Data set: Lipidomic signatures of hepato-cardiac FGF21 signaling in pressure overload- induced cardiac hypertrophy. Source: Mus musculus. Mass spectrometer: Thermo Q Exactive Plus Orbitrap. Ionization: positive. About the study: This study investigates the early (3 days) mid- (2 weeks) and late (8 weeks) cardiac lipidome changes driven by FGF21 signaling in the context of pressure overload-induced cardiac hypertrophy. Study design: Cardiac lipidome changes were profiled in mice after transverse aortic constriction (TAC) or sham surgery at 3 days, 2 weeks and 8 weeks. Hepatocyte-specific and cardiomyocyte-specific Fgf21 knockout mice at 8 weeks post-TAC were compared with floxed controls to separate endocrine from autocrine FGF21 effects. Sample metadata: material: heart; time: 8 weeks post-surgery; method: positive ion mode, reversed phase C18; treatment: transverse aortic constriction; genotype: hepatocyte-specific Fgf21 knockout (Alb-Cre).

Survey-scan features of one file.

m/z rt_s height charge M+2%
186.128 203 4.1e5 - -
170.137 205 4.5e5 - -
188.165 205 3.9e5 - -
340.394 206 5.1e5 - -
223.156 206 4.5e5 - -
178.087 206 4.3e5 - -
236.140 206 3.9e5 - -
272.212 206 3.7e5 - -
212.148 210 4.6e5 - -
162.113 212 6.7e5 - -
183.157 212 4.4e5 - -
197.184 212 4.0e5 - -
300.207 214 5.4e5 - -
238.107 214 4.6e5 - -
705.520 216 3.9e5 - -
159.121 216 3.5e5 - -
261.215 218 5.4e5 - -
151.112 218 3.9e5 - -
682.655 219 4.2e5 - -
702.623 221 5.7e5 - -
262.200 221 5.3e5 - -
187.108 221 4.0e5 - -
180.158 221 3.8e5 - -
181.145 223 5.2e5 - -
262.155 223 4.6e5 - -
238.199 223 3.9e5 - -
293.197 227 5.0e5 - -
163.087 227 4.3e5 - -
309.228 229 6.2e5 - -
245.194 229 5.0e5 - -
304.202 229 4.5e5 - -
268.238 229 4.4e5 - -
275.176 229 4.2e5 - -
252.179 229 4.1e5 - -
189.103 229 4.0e5 - -
749.546 229 3.9e5 - -
187.123 238 5.3e5 - -
272.212 238 3.9e5 - -
216.171 238 3.4e5 - -
178.108 240 5.4e5 - -
309.217 240 5.1e5 - -
178.087 240 4.5e5 - -
265.166 240 4.4e5 - -
543.384 240 3.9e5 - -
233.129 240 3.4e5 - -
319.249 242 5.3e5 - -
275.175 242 4.4e5 - -
263.195 242 4.0e5 - -
236.140 242 4.0e5 - -
308.197 242 3.9e5 - -
209.201 244 3.7e5 - -
307.249 247 5.0e5 - -
310.224 247 4.3e5 - -
168.122 247 3.4e5 - -
157.097 249 4.8e5 - -
280.238 249 4.1e5 - -
152.071 249 4.0e5 - -
186.128 249 4.0e5 - -
304.238 253 5.4e5 - -
170.137 253 4.0e5 - -
193.097 253 3.9e5 - -
170.129 255 4.0e5 - -
294.181 257 5.6e5 - -
265.210 258 5.4e5 - -
230.186 260 4.8e5 - -
317.234 262 4.5e5 - -
319.261 262 3.6e5 - -
193.161 264 3.8e5 - -
321.276 266 4.8e5 - -
279.182 266 4.7e5 - -
197.184 266 4.5e5 - -
272.176 268 3.8e5 - -
320.245 270 4.8e5 - -
245.194 272 5.1e5 - -
253.210 272 4.9e5 - -
259.165 272 4.3e5 - -
296.244 272 3.9e5 - -
233.129 272 3.9e5 - -
242.150 272 3.8e5 - -
280.238 275 4.2e5 - -
320.281 277 4.6e5 - -
187.108 277 4.5e5 - -
269.176 283 4.9e5 - -
254.150 283 4.1e5 - -
170.137 283 4.0e5 - -
178.087 285 4.7e5 - -
293.186 285 4.6e5 - -
236.140 285 4.2e5 - -
661.494 285 3.7e5 - -
212.148 287 5.0e5 - -
221.201 287 4.2e5 - -
238.107 292 4.5e5 - -
202.180 298 3.8e5 - -
307.249 302 4.7e5 - -
279.237 304 5.9e5 - -
256.191 304 4.5e5 - -
557.399 304 4.0e5 - -
152.127 304 4.0e5 - -
283.202 306 4.9e5 - -
183.157 309 5.2e5 - -
